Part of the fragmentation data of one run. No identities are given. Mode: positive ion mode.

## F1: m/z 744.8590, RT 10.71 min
             Mass RelativeIntensity
-----------------------------------
         200.9521               100
         226.9509                34
         270.9815                29
         336.9188                19
         135.0038                16
         216.9226                 8
         158.9687                 7
         201.9525                 6
         184.0743                 6
         674.6507                 6
         134.0092                 6
         430.9257                 6
         269.9994                 5
         404.9254                 5

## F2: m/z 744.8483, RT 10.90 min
             Mass RelativeIntensity
-----------------------------------
         200.9508               100
         270.9760                94
         226.9483                42
         135.0047                28
         158.9606                27
         336.9196                24
         404.9146                12
         674.6528                10
         268.9614                 9
         268.9445                 7
         269.9804                 7
         276.9416                 6
         406.9261                 6
         430.9254                 6

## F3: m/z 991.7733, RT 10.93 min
             Mass RelativeIntensity
-----------------------------------
         226.9496               100
         430.9117                21
         158.9645                20
         270.9786                19
         227.9489                13
         362.9310                12
         135.0053                12
         294.9465                10
         336.9127                10
         352.9015                 9
         379.9108                 9
         200.9472                 8
         228.9535                 8
         420.8555                 8

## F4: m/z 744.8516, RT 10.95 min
             Mass RelativeIntensity
-----------------------------------
         200.9513               100
         270.9756                61
         226.9496                61
         336.9216                31
         135.0012                28
         404.9104                14
         158.9654                11
         421.2281                 7
         338.9516                 7
         269.9951                 7
         268.9236                 7
         202.9928                 6
         675.6338                 6
         447.8821                 6

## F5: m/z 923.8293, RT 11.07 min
             Mass RelativeIntensity
-----------------------------------
         226.9522               100
         158.9659                24
         362.9292                19
         243.9405                16
         313.0428                12
         430.9225                12
         294.9426                10
         362.8893                10
         336.9318                 9
         447.9010                 9
         135.0004                 8
         310.9198                 8
         200.9406                 8
         584.8695                 7

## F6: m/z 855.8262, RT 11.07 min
             Mass RelativeIntensity
-----------------------------------
         226.9513               100
         243.9441                22
         158.9626                22
         362.9263                14
         176.0670                13
         430.9169                11
         107.9677                10
         135.0015                 9
         200.9470                 8
         336.9252                 7
         311.0147                 7
         406.9549                 6
         270.9718                 6
         173.0228                 6

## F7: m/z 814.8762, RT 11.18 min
             Mass RelativeIntensity
-----------------------------------
         270.9750               100
         226.9544                47
         200.9551                39
         336.9248                21
         134.9993                21
         158.9607                10
         362.9265                 9
         404.8958                 9
         243.9368                 7
         406.9352                 7
         270.8909                 6
         294.9215                 6
         336.8673                 6
         340.9581                 5

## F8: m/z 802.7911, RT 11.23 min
             Mass RelativeIntensity
-----------------------------------
         226.9520               100
         158.9663                29
         270.9779                11
         200.9458                10
         362.9366                 9
         430.9122                 8
         216.9225                 7
         294.9314                 7
         256.9659                 6
         268.9478                 6
         162.0603                 5
         498.9029                 5
         226.8967                 4
         312.0235                 4

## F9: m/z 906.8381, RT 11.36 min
             Mass RelativeIntensity
-----------------------------------
         226.9523               100
         362.9248                40
         430.9191                24
         294.9387                10
         498.9020                 9
         566.8878                 6
         158.9634                 6
         227.9574                 4
         430.8400                 4
         363.9346                 3
         431.9198                 3
         228.9539                 2
         360.9675                 2
         430.8092                 2

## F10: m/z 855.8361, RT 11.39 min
             Mass RelativeIntensity
-----------------------------------
         226.9529               100
         158.9644                23
         294.9446                19
         336.9243                17
         312.0369                17
         243.9425                16
         379.9196                12
         314.9997                11
         227.9591                10
         135.0008                10
         430.9161                10
         447.9096                 9
         380.9483                 9
         270.9833                 9

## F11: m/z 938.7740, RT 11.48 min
             Mass RelativeIntensity
-----------------------------------
         226.9498               100
         362.9156                31
         430.9181                25
         430.8924                20
         158.9633                18
         270.9784                12
         362.8719                11
         294.9409                11
         566.8844                 9
         498.9026                 8
         216.9226                 7
         396.9183                 7
         556.8248                 7
         135.0039                 7

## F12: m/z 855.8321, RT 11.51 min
             Mass RelativeIntensity
-----------------------------------
         226.9518               100
         430.9094                21
         312.0461                20
         362.9272                16
         270.9797                15
         158.9651                12
         176.0691                10
         308.9494                 9
         311.9408                 9
         311.0090                 8
         227.9576                 8
         312.0143                 8
         243.9373                 8
         380.9594                 7

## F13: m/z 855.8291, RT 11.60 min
             Mass RelativeIntensity
-----------------------------------
         226.9493               100
         243.9383                17
         294.9345                11
         447.8960                11
         430.9153                10
         362.9154                 9
         498.9267                 9
         270.9734                 9
         311.9369                 8
         312.0385                 8
         134.0119                 7
         158.9623                 7
         216.9168                 7
         200.9570                 7

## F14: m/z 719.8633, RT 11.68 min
             Mass RelativeIntensity
-----------------------------------
         226.9527               100
         243.9482                29
         158.9647                23
         176.0670                22
         226.9198                22
         312.0405                21
         135.0077                15
         200.9470                14
         379.9177                 9
         311.9559                 8
         463.2141                 7
         149.9726                 6
         308.8885                 6
         311.9110                 6

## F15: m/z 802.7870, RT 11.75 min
             Mass RelativeIntensity
-----------------------------------
         226.9503               100
         270.9834                14
         362.9204                14
         294.9342                13
         158.9616                10
         256.9543                 9
         430.8975                 7
         243.9384                 7
         135.0013                 6
         228.9556                 6
         798.7791                 6
         267.9741                 5
         324.8920                 5
         328.2151                 5

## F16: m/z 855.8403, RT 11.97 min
             Mass RelativeIntensity
-----------------------------------
         226.9496               100
         243.9368                29
         362.9303                28
         158.9688                21
         312.0379                19
         447.9001                16
         311.9309                11
         226.8971                11
         200.9547                 9
         379.9107                 8
         294.9380                 8
         176.0636                 7
         430.9535                 7
         227.9609                 7

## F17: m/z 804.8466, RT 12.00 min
             Mass RelativeIntensity
-----------------------------------
         226.9533               100
         362.9271                25
         430.9094                21
         158.9641                19
         498.8967                11
         294.9350                10
         200.9587                 9
         256.9678                 8
         226.9029                 7
         270.9705                 7
         271.9773                 6
         227.9602                 6
         362.8611                 5
         343.2289                 5

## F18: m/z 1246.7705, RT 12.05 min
             Mass RelativeIntensity
-----------------------------------
         226.9505               100
         430.9175                57
         362.9168                43
         566.8870                42
         498.9027                41
         702.8533                33
         770.8472                27
         634.8756                26
         567.8643                16
         838.8541                15
         270.9816                11
         431.9237                10
         906.8174                 9
         838.7880                 9

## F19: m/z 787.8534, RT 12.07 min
             Mass RelativeIntensity
-----------------------------------
         226.9482               100
         158.9636                35
         243.9431                29
         362.9234                17
         184.0730                16
         336.9238                15
         294.9318                11
         379.9193                10
         430.9143                 9
         312.0376                 9
         146.9811                 8
         447.9108                 7
         158.9315                 7
         176.0667                 7

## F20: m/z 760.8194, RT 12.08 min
             Mass RelativeIntensity
-----------------------------------
         226.9521               100
         184.0729                69
         216.9216                49
         158.9606                16
         200.9462                16
         218.9209                14
         352.8913                10
         134.9967                 8
         294.9341                 7
         270.9705                 6
         354.8876                 6
         362.9032                 6
         422.8486                 6
         362.9343                 6

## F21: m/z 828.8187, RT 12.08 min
             Mass RelativeIntensity
-----------------------------------
         226.9506               100
         216.9216                54
         200.9516                19
         218.9155                18
         430.9068                14
         270.9749                14
         284.9137                13
         352.8998                12
         294.9373                12
         362.9122                11
         158.9625                10
         422.8776                10
         420.8793                10
         135.0008                 9

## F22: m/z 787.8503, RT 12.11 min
             Mass RelativeIntensity
-----------------------------------
         226.9498               100
         184.0739                45
         243.9354                22
         311.9327                14
         379.9084                13
         200.9512                12
         362.9272                12
         242.9505                10
         158.9646                10
         216.9245                10
         336.9239                 9
         107.9701                 8
         472.9127                 8
         184.0417                 7

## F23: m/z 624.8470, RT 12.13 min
             Mass RelativeIntensity
-----------------------------------
         622.0278               100
         226.9484                54
         216.9214                45
         158.9611                43
         200.9541                37
         540.0125                19
         623.0260                16
         477.9950                14
         218.9257                12
         217.9248                 8
         558.0190                 7
         289.9420                 7
         301.1394                 6
         226.8755                 6

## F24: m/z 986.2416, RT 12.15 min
             Mass RelativeIntensity
-----------------------------------
         986.2350               100
         226.9485                40
         200.9507                15
         158.9626                13
         782.5762                13
         362.9301                13
         430.9082                11
         780.5338                 9
         294.9442                 9
         420.8915                 9
         146.9828                 8
         216.9188                 8
         782.4875                 7
         354.8972                 7

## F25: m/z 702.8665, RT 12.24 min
             Mass RelativeIntensity
-----------------------------------
         226.9510               100
         158.9641                19
         362.9216                13
         430.9139                 4
         227.9533                 3
         294.9388                 3
         498.9046                 1
         184.0701                 1
         226.8750                 1

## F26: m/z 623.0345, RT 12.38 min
             Mass RelativeIntensity
-----------------------------------
         540.0081               100
         623.0314                91
         477.9899                39
         393.9644                31
         475.9951                26
         558.0048                25
         455.9881                20
         415.9757                17
         541.0101                15
         331.9544                14
         413.9722                14
         289.9400                10
         290.9262                 7
         351.9608                 6

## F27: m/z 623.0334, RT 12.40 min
             Mass RelativeIntensity
-----------------------------------
         623.0300               100
         540.0096                89
         477.9868                45
         558.0136                26
         415.9742                25
         393.9740                24
         476.0008                22
         413.9799                18
         455.9821                18
         541.0134                14
         351.9537                13
         331.9507                10
         329.9625                 7
         289.9523                 7

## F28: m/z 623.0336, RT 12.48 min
             Mass RelativeIntensity
-----------------------------------
         623.0336               100
         540.0067                96
         477.9881                37
         558.0148                35
         475.9903                22
         393.9731                21
         455.9842                17
         415.9745                14
         413.9724                14
         541.0065                12
         331.9549                10
         351.9630                 8
         289.9401                 8
         478.9832                 7

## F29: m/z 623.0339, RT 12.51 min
             Mass RelativeIntensity
-----------------------------------
         623.0306               100
         540.0062                98
         477.9893                41
         558.0150                35
         475.9913                23
         455.9892                22
         393.9712                18
         413.9807                16
         541.0078                13
         415.9729                11
         331.9489                10
         289.9472                 9
         351.9594                 7
         269.9371                 6

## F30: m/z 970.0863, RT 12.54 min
             Mass RelativeIntensity
-----------------------------------
         349.0574               100
         644.0076                24
         350.0594                13
         390.0845                 7
         348.9872                 6
         367.0719                 4
         865.1046                 3
         367.0255                 3
         416.9837                 3
         348.9512                 3
         351.0680                 3
         155.1094                 3
         282.8862                 3
         236.2308                 3

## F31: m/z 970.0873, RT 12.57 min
             Mass RelativeIntensity
-----------------------------------
         349.0570               100
         644.0125                36
         350.0627                22
         645.0322                 9
         367.0693                 7
         622.0228                 5
         644.9695                 4
         367.0437                 3
         350.0021                 3
         351.0622                 3
         643.8442                 3
         347.2858                 3
         282.8062                 3

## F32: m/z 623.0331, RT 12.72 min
             Mass RelativeIntensity
-----------------------------------
         540.0062               100
         623.0349                92
         477.9886                43
         558.0180                33
         475.9937                24
         393.9688                24
         455.9852                18
         413.9762                15
         415.9722                15
         331.9543                14
         541.0113                12
         351.9597                11
         353.9545                 8
         289.9452                 8

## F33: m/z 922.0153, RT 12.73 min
             Mass RelativeIntensity
-----------------------------------
         922.0225               100
         301.1389                65
         302.1438                12
         644.0138                 9
         622.0173                 7
         643.9753                 7
         676.7690                 4
         758.1816                 4
         692.7764                 4
         184.0687                 3

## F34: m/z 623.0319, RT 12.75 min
             Mass RelativeIntensity
-----------------------------------
         540.0050               100
         623.0302                89
         477.9895                43
         558.0135                35
         475.9935                25
         393.9691                24
         455.9885                24
         413.9756                15
         415.9712                14
         541.0114                13
         331.9532                12
         351.9602                 9
         289.9434                 8
         457.9836                 8

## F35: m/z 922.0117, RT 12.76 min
             Mass RelativeIntensity
-----------------------------------
         922.0090               100
         301.1394               100
         301.0768                 9
         622.0237                 8
         302.1418                 8
         644.0165                 6
         643.9271                 4
         302.1031                 4
         315.2335                 4
         507.4251                 4

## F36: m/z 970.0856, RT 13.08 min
             Mass RelativeIntensity
-----------------------------------
         349.0578               100
         644.0137                47
         349.0074                22
         350.0663                18
         350.0325                10
         644.9948                 7
         351.0681                 7
         643.9373                 7
         390.0472                 5
         622.0476                 5
         351.0135                 4
         646.0140                 4
         390.0886                 4

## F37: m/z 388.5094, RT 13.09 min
             Mass RelativeIntensity
-----------------------------------
         327.0753               100
         149.0243                20
         328.0764                20
         349.0654                14
         233.0409                12
         153.0746                 7
         349.0306                 6
         251.0423                 6
         382.2259                 6
         153.0954                 5
         148.9572                 5
         152.0609                 5
         272.9653                 5
         323.8452                 5

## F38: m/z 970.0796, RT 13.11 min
             Mass RelativeIntensity
-----------------------------------
         349.0594               100
         644.0126                30
         350.0501                16
         348.9204                 7
         644.9875                 6
         348.9792                 5
         643.9293                 4
         622.0245                 4
         351.0595                 4
         691.2322                 3
         564.7227                 3
         391.0927                 3

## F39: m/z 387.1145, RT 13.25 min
             Mass RelativeIntensity
-----------------------------------
         327.0740               100
         328.0788                25
         233.0358                21
         251.0495                11
         153.0656                 8
         329.0910                 5
         215.0226                 5
         228.0900                 5
         229.0926                 4
         250.9888                 4
         326.9916                 4
         149.0147                 4

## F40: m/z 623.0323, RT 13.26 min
             Mass RelativeIntensity
-----------------------------------
         623.0318               100
         540.0049                97
         477.9892                44
         558.0154                33
         475.9917                23
         393.9697                23
         455.9851                17
         415.9717                14
         413.9773                13
         541.0053                12
         331.9539                12
         351.9597                 9
         457.9864                 7
         289.9415                 7

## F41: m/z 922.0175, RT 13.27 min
             Mass RelativeIntensity
-----------------------------------
         922.0126               100
         301.1370                14
         302.1632                 3
         789.9783                 3
         303.1472                 3
         301.1805                 2
         767.0587                 2
         621.9998                 2
         225.0469                 2
         421.2433                 2
         566.9048                 2
         601.9893                 2

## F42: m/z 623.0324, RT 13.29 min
             Mass RelativeIntensity
-----------------------------------
         540.0055               100
         623.0319                89
         477.9881                38
         558.0154                37
         475.9942                23
         393.9687                23
         455.9870                21
         413.9749                18
         415.9731                16
         541.0105                14
         331.9524                11
         289.9437                 9
         457.9813                 8
         351.9608                 8

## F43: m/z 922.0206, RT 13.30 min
             Mass RelativeIntensity
-----------------------------------
         922.0188               100
         301.1372                22
         789.9943                 7
         622.0256                 5
         302.1416                 4
         677.9756                 4
         301.0773                 3
         390.9631                 2

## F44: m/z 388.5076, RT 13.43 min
             Mass RelativeIntensity
-----------------------------------
         327.0761               100
         328.0829                29
         153.0656                13
         233.0329                12
         251.0508                 9
         229.0957                 8
         152.0704                 7
         329.0802                 5
         149.0314                 5
         349.0387                 4
         228.0771                 4
         177.9292                 4
         230.0808                 4
         329.1087                 3

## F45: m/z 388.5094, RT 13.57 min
             Mass RelativeIntensity
-----------------------------------
         327.0769               100
         328.0749                24
         233.0326                20
         251.0424                17
         171.0824                11
         153.0728                 9
         327.0238                 8
         149.0221                 7
         234.0374                 7
         229.1035                 7
         326.9422                 5
         154.0671                 5
         345.0855                 4
         328.0216                 4

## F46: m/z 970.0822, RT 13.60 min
             Mass RelativeIntensity
-----------------------------------
         349.0597               100
         350.0561                35
         644.0031                30
         367.0698                11
         754.7240                 6
         229.1336                 5
         390.0780                 5
         390.0034                 4

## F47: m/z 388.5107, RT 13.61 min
             Mass RelativeIntensity
-----------------------------------
         327.0742               100
         328.0828                35
         327.0321                23
         349.0558                12
         329.0861                10
         251.0469                 9
         153.0744                 7
         233.0290                 6
         149.0223                 6
         285.0751                 5
         386.3122                 4
         345.2037                 4

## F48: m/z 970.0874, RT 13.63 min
             Mass RelativeIntensity
-----------------------------------
         349.0594               100
         350.0584                28
         644.0149                25
         349.0005                 8
         367.0795                 6
         643.9176                 6
         645.0135                 4
         509.8955                 4
         167.0247                 4

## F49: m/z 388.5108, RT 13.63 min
             Mass RelativeIntensity
-----------------------------------
         327.0786               100
         328.0794                31
         251.0528                12
         233.0236                 8
         349.0558                 7
         229.0961                 6
         329.0730                 4
         328.0174                 4
         332.8184                 4
         315.8210                 4

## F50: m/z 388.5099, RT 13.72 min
             Mass RelativeIntensity
-----------------------------------
         327.0793               100
         233.0343                40
         328.0797                37
         327.0273                20
         152.0607                14
         153.0713                14
         251.0439                11
         234.0509                 8
         149.0573                 7
         345.0939                 6
         229.1202                 6
         263.0840                 6
         229.0087                 5
         253.0377                 5

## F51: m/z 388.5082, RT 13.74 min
             Mass RelativeIntensity
-----------------------------------
         327.0783               100
         328.0780                27
         233.0363                23
         152.0664                11
         251.0537                10
         153.0715                10
         228.0970                 8
         154.0717                 5
         229.0940                 5
         170.0634                 5
         328.0058                 5
         158.0197                 5
         326.9797                 4
         156.9781                 4

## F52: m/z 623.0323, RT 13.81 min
             Mass RelativeIntensity
-----------------------------------
         540.0045               100
         623.0319                94
         477.9879                40
         558.0172                34
         393.9709                26
         475.9944                23
         455.9878                17
         413.9752                16
         331.9551                15
         415.9699                14
         541.0089                11
         351.9587                10
         457.9818                 9
         289.9414                 7

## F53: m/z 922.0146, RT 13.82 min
             Mass RelativeIntensity
-----------------------------------
         922.0159               100
         301.1414                10
         301.1259                 9
         565.9609                 5
         790.0104                 3
         514.5903                 2

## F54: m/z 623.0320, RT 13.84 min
             Mass RelativeIntensity
-----------------------------------
         540.0064               100
         623.0317                99
         477.9897                39
         558.0174                34
         393.9715                26
         475.9948                25
         455.9874                21
         415.9729                16
         413.9764                15
         331.9507                12
         541.0076                12
         289.9425                 7
         351.9556                 7
         457.9807                 6

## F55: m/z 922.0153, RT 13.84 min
             Mass RelativeIntensity
-----------------------------------
         922.0172               100
         301.1424                18
         301.0868                 5
         677.9678                 2
         349.0558                 2
         678.9629                 2
         644.0056                 2
         792.8489                 2

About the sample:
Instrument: maXis
This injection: run type: blank; method: positive mode LC-MS/MS, maXis
Project: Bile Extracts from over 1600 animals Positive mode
